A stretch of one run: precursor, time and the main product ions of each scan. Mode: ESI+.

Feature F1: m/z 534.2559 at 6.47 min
strong (40-100%):
149.066
medium (10-40%):
150.069
weak (0-10%):
105.038; 193.094; 531.387

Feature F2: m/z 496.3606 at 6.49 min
strong (40-100%):
184.081
medium (10-40%):
104.112; 496.362
weak (0-10%):
86.101; 125.005; 185.084; 258.120; 313.288; 478.349

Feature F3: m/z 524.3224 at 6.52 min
strong (40-100%):
339.305
medium (10-40%):
184.082; 340.309
weak (0-10%):
109.105; 121.107; 135.122; 173.029; 352.298; 520.847; 521.342

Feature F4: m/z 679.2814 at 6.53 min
strong (40-100%):
337.120; 365.152
medium (10-40%):
338.122; 366.155
weak (0-10%):
367.159

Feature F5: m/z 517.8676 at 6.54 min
strong (40-100%):
184.082
medium (10-40%):
89.064; 133.093
weak (0-10%):
104.112; 125.006; 144.084; 177.122; 221.147; 459.267

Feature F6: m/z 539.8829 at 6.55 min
strong (40-100%):
89.064; 133.092; 177.120
medium (10-40%):
102.073; 124.087; 144.085; 166.097; 221.149; 251.092
weak (0-10%):
85.107; 135.123; 155.108; 184.084; 188.111; 210.125; 227.141; 375.215; 525.307; 537.364

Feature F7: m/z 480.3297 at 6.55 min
strong (40-100%):
339.305
medium (10-40%):
340.309; 477.325
weak (0-10%):
83.089; 89.063; 93.076; 95.088; 97.104; 109.105; 121.106; 133.091; 135.123; 149.136; 265.262; 308.310; 451.295; 477.823; 478.312

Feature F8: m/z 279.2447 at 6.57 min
strong (40-100%):
81.074; 95.090; 184.082
medium (10-40%):
67.059; 79.059; 86.101; 91.058; 93.075; 95.054; 104.112; 107.090; 109.106; 121.106; 123.122; 125.006; 131.008; 135.088; 135.122; 149.140; 173.140; 181.036; 215.032; 216.990
weak (0-10%):
119.091; 139.037; 145.110; 180.968; 240.108

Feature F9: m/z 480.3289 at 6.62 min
strong (40-100%):
339.305
medium (10-40%):
308.306; 340.309
weak (0-10%):
95.089; 97.069; 105.039; 119.093; 121.106; 135.122; 163.080; 227.210; 247.256; 265.262; 309.313; 348.127; 477.305; 478.343

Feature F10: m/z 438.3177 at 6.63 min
strong (40-100%):
266.296
medium (10-40%):
267.300; 284.308; 438.317
weak (0-10%):
155.018; 285.311; 364.278; 420.306

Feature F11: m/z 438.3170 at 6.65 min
strong (40-100%):
266.296
medium (10-40%):
267.300; 284.308
weak (0-10%):
155.017; 155.078; 285.311; 364.280; 420.306; 438.318

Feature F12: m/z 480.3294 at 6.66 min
strong (40-100%):
339.304
medium (10-40%):
104.113; 308.309; 340.310
weak (0-10%):
81.075; 97.106; 109.106; 121.107; 133.108; 135.123; 149.138; 184.080; 227.210; 247.253; 265.262; 477.304

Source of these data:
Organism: Homo sapiens
Mass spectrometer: maXis
Preparation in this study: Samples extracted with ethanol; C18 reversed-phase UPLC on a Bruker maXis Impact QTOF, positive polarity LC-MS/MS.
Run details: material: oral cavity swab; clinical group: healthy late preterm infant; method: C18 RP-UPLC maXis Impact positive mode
